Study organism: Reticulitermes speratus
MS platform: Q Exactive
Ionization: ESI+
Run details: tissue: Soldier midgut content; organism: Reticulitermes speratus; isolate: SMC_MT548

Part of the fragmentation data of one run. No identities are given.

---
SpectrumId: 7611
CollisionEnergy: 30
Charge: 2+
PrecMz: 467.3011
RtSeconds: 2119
x: [73.029, 73.066, 80.055, 87.045, 89.061, 91.589, 91.595, 102.068, 107.071, 124.082, 131.071, 133.086, 134.090, 149.118, 155.099, 175.097, 177.113, 221.139]
i: [9, 7, 12, 16, 100, 5, 8, 13, 8, 7, 6, 86, 5, 13, 10, 6, 34, 10]

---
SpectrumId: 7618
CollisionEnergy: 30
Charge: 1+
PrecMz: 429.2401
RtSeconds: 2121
x: [98.984, 158.865, 269.026, 282.332, 327.078, 412.150, 426.297]
i: [46, 49, 43, 49, 100, 51, 58]

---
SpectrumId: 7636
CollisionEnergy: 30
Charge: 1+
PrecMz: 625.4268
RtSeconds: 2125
x: [57.001, 66.016, 348.100, 465.114]
i: [67, 59, 94, 100]

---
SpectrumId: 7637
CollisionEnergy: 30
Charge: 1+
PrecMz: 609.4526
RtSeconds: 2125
x: [73.047, 89.060, 91.058, 99.082, 133.105, 142.938, 167.056, 221.085, 239.095, 281.052, 285.011, 299.061, 341.213, 342.215, 355.071, 415.128, 418.995, 497.654, 565.219, 609.451]
i: [13, 7, 26, 6, 10, 6, 16, 6, 36, 8, 39, 30, 100, 20, 77, 10, 14, 8, 7, 17]

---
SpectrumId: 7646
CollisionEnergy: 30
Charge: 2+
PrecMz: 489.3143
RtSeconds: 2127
x: [73.029, 73.066, 80.055, 87.045, 89.061, 91.594, 102.068, 124.081, 133.086, 134.090, 138.015, 149.118, 177.113, 199.126, 207.103, 221.140, 327.253, 328.256, 754.191, 843.472]
i: [6, 5, 10, 15, 100, 24, 8, 5, 77, 6, 4, 12, 24, 7, 6, 6, 6, 5, 5, 5]

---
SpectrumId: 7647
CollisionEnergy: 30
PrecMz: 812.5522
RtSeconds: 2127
x: [86.097, 184.074, 185.078, 207.999]
i: [8, 100, 5, 4]

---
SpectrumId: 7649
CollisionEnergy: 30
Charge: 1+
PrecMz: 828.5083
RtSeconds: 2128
x: [84.912, 89.060, 197.985, 223.973, 321.213, 339.221, 339.289, 376.175, 381.269, 444.215, 457.205, 467.726, 475.215, 476.213, 500.244, 517.260, 518.262, 689.046, 782.501]
i: [8, 8, 11, 17, 24, 20, 13, 10, 16, 12, 43, 9, 100, 17, 15, 35, 17, 11, 19]

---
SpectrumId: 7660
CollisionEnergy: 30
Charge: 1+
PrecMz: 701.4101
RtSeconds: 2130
x: [82.884, 395.324, 531.731, 629.305, 701.411]
i: [8, 10, 9, 9, 100]

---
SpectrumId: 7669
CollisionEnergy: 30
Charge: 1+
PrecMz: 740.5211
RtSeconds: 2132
x: [120.967, 139.073, 164.009, 174.169, 205.125, 361.359]
i: [73, 100, 99, 64, 58, 61]

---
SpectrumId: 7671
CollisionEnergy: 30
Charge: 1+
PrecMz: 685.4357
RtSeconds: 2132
x: [73.047, 91.058, 109.102, 144.924, 220.207, 239.094, 279.299, 280.199, 332.906, 457.942, 685.438]
i: [2, 3, 2, 2, 2, 2, 2, 2, 2, 2, 100]

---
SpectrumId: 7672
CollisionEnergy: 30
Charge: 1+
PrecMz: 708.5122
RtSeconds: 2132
x: [55.031, 139.074, 294.279, 439.205, 495.266, 496.273, 551.329, 552.336, 607.391, 608.396, 663.451]
i: [6, 5, 5, 26, 100, 24, 55, 16, 24, 8, 7]

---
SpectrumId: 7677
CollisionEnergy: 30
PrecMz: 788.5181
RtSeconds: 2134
x: [86.097, 167.980, 184.074, 185.078, 186.078, 327.227, 441.237, 506.263, 788.519]
i: [7, 10, 100, 18, 5, 4, 8, 8, 21]

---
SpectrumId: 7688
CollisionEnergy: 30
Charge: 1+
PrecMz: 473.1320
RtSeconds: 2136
x: [56.774, 73.885, 89.194, 91.595, 173.533, 238.907, 473.134]
i: [14, 14, 13, 100, 15, 15, 28]

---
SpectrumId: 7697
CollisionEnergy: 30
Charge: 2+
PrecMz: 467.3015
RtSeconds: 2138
x: [73.029, 80.055, 87.045, 89.061, 90.064, 91.589, 91.595, 102.068, 107.071, 124.081, 131.071, 133.086, 134.090, 149.118, 155.099, 177.112, 199.125, 221.140]
i: [10, 14, 19, 100, 4, 5, 15, 16, 6, 9, 7, 95, 6, 17, 7, 28, 5, 10]

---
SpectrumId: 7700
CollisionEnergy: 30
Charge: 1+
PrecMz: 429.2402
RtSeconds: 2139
x: [122.044, 128.876, 138.146, 170.833, 243.264, 327.078]
i: [95, 54, 59, 71, 62, 100]

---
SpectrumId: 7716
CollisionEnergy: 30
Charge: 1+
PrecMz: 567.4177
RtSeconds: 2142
x: [54.084, 99.002, 141.099, 164.945, 413.904, 415.793]
i: [56, 81, 76, 79, 100, 84]

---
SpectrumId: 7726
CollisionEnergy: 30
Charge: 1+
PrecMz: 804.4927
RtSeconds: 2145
x: [64.962, 169.921, 174.873, 312.099, 323.761, 486.993, 522.237, 565.491, 713.208, 804.493]
i: [17, 23, 23, 27, 24, 24, 25, 23, 31, 100]

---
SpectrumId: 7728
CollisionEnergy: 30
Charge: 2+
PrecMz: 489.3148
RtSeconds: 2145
x: [73.029, 80.055, 87.045, 89.061, 91.590, 91.595, 102.068, 124.081, 131.071, 133.086, 134.090, 149.117, 155.100, 177.113, 199.126, 207.103, 221.140, 283.176, 327.254, 608.228, 622.204, 810.594, 930.950]
i: [10, 13, 19, 100, 4, 8, 14, 6, 5, 83, 7, 12, 12, 33, 10, 4, 6, 5, 7, 5, 5, 4, 5]

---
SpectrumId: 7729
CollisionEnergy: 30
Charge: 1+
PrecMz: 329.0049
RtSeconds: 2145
x: [98.985, 159.042, 174.993, 176.989, 184.970, 227.017]
i: [100, 19, 6, 5, 15, 6]

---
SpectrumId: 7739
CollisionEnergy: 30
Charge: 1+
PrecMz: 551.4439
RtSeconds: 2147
x: [55.061, 55.959, 210.225, 222.222, 250.253, 315.671, 427.849, 445.366, 489.203, 551.444]
i: [1, 1, 2, 13, 2, 2, 2, 3, 2, 100]

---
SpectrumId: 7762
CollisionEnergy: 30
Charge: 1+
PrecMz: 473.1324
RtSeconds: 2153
x: [51.301, 52.340, 59.874, 60.179, 62.431, 91.589, 91.596, 108.975, 109.579, 142.832, 473.130]
i: [19, 20, 22, 24, 23, 69, 100, 26, 25, 33, 55]

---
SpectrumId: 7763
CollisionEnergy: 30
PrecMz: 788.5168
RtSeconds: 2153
x: [167.980, 184.074, 185.077, 185.991, 439.224, 504.244, 788.519]
i: [12, 100, 14, 9, 4, 7, 25]

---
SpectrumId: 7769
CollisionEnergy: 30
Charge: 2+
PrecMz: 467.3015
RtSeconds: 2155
x: [73.029, 80.055, 87.045, 89.061, 90.063, 91.596, 102.068, 107.071, 124.081, 131.071, 131.624, 133.086, 134.090, 149.117, 155.100, 177.113, 221.139, 283.175]
i: [12, 7, 15, 100, 6, 7, 7, 5, 8, 7, 4, 85, 6, 14, 9, 28, 8, 4]

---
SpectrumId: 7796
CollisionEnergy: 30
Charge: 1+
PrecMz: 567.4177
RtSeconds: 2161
x: [51.272, 58.899, 59.942, 61.673, 73.322, 91.590, 91.595, 146.891, 338.579, 346.453, 377.648]
i: [35, 39, 40, 38, 47, 90, 100, 42, 50, 58, 52]

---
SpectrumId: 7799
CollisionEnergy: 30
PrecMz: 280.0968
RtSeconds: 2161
x: [57.071, 90.978, 118.943, 135.946, 136.953, 149.024, 150.027, 153.956, 160.990, 177.993, 179.000, 191.071, 196.003, 205.016, 209.081, 221.047, 280.097]
i: [8, 7, 6, 21, 4, 100, 17, 14, 9, 8, 9, 9, 6, 4, 11, 9, 5]

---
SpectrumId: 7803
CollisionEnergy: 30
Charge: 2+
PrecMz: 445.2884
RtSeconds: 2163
x: [69.071, 71.086, 73.029, 80.055, 87.045, 89.061, 90.589, 91.591, 102.068, 107.071, 124.081, 131.070, 133.086, 139.112, 146.094, 149.117, 155.100, 161.680, 177.112, 187.195, 203.128, 204.132, 221.140, 245.176, 353.946, 359.028, 424.413, 467.543, 623.331, 751.919, 872.239]
i: [5, 5, 5, 10, 17, 100, 5, 14, 14, 8, 9, 6, 74, 9, 6, 16, 5, 5, 27, 5, 51, 13, 8, 5, 5, 8, 5, 6, 5, 5, 6]

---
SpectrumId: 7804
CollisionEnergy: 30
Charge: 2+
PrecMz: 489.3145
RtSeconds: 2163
x: [73.029, 80.055, 87.045, 89.061, 91.593, 102.068, 107.071, 113.074, 117.091, 124.081, 133.086, 146.094, 149.118, 155.099, 175.097, 177.113, 232.864, 299.966, 327.254, 401.647, 524.919, 837.418]
i: [8, 9, 13, 100, 8, 12, 6, 4, 5, 10, 87, 4, 8, 9, 5, 27, 6, 4, 7, 6, 4, 4]

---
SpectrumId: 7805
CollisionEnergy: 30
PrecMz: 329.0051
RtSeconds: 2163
x: [98.985, 159.042, 174.993, 176.990, 184.970, 227.017]
i: [100, 13, 9, 5, 18, 8]

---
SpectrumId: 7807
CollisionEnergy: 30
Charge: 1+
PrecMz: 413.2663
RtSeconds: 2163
x: [61.026, 88.101, 88.888, 89.876, 251.005, 253.020, 269.014, 311.062, 413.268]
i: [15, 16, 13, 13, 52, 20, 100, 57, 35]

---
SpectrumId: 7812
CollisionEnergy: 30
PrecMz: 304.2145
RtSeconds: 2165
x: [69.071, 111.117, 112.121, 199.170]
i: [32, 100, 8, 6]

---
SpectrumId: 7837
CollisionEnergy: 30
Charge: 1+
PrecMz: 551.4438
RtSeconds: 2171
x: [72.944, 98.129, 105.894, 106.112, 164.011, 208.206, 344.992, 354.031, 482.559, 551.447]
i: [16, 17, 16, 20, 19, 39, 19, 20, 23, 100]

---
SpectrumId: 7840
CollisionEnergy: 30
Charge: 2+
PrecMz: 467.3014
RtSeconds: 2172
x: [73.029, 80.055, 87.045, 89.061, 91.592, 102.068, 107.071, 124.081, 131.071, 133.086, 134.089, 146.094, 149.117, 155.100, 177.113, 199.126, 221.138, 283.177, 691.474, 786.527]
i: [12, 13, 13, 100, 12, 11, 9, 8, 5, 92, 4, 5, 18, 8, 35, 7, 8, 7, 4, 4]

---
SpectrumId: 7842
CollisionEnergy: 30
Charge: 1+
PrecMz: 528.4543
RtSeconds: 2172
x: [63.915, 69.071, 93.071, 105.071, 109.102, 119.086, 131.085, 133.102, 147.117, 148.052, 157.101, 159.117, 173.134, 185.133, 213.164, 481.818]
i: [34, 52, 50, 100, 74, 54, 58, 65, 48, 42, 47, 94, 58, 71, 75, 46]

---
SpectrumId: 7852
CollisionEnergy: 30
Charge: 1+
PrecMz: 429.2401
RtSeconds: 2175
x: [58.048, 123.064, 131.063, 320.342, 327.079]
i: [55, 62, 78, 85, 100]

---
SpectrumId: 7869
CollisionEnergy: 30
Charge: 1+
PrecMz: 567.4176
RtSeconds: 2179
x: [79.006, 84.852, 91.592, 92.835, 108.821, 109.379, 112.471, 166.440]
i: [13, 18, 100, 12, 12, 13, 13, 14]

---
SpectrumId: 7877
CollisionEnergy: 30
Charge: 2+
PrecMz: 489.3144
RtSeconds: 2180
x: [73.029, 80.055, 87.045, 89.060, 91.594, 102.068, 107.071, 124.081, 133.086, 134.089, 149.118, 155.100, 177.113, 221.139, 237.203, 327.254, 484.352, 595.756]
i: [8, 5, 9, 100, 12, 10, 7, 7, 84, 6, 10, 10, 31, 6, 4, 8, 5, 5]

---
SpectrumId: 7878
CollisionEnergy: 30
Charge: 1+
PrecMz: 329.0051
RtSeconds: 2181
x: [98.985, 159.042, 174.992, 184.970, 227.017]
i: [100, 15, 9, 18, 9]

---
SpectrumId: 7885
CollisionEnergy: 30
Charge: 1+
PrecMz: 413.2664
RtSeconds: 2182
x: [95.111, 250.088, 251.004, 269.014, 311.061, 413.263]
i: [18, 21, 65, 100, 62, 44]

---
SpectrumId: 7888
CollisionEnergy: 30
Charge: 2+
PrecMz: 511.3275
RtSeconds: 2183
x: [71.980, 73.029, 81.427, 81.454, 87.045, 89.061, 91.594, 106.820, 124.081, 133.086, 137.241, 149.116, 155.120, 172.716, 177.113, 185.225, 221.138, 493.560, 930.790]
i: [10, 13, 10, 8, 19, 100, 35, 13, 14, 96, 9, 12, 9, 10, 34, 10, 12, 10, 12]

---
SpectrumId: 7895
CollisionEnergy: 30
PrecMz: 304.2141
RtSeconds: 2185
x: [69.071, 111.117, 112.121, 199.170]
i: [30, 100, 8, 6]
